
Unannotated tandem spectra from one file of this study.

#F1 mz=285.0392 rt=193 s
<peak mz="100.9570" i="15"/>
<peak mz="118.0864" i="28"/>
<peak mz="124.9646" i="15"/>
<peak mz="128.9508" i="13"/>
<peak mz="230.2479" i="66"/>
<peak mz="230.2573" i="12"/>
<peak mz="272.2585" i="100"/>
<peak mz="272.2687" i="18"/>
<peak mz="273.2616" i="19"/>
<peak mz="285.0393" i="28"/>

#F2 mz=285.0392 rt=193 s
<peak mz="127.0545" i="21"/>
<peak mz="155.0498" i="26"/>
<peak mz="183.0449" i="18"/>
<peak mz="195.0436" i="19"/>
<peak mz="202.0501" i="16"/>
<peak mz="202.8572" i="17"/>
<peak mz="211.0398" i="32"/>
<peak mz="241.0475" i="29"/>
<peak mz="267.0293" i="34"/>
<peak mz="285.0398" i="100"/>
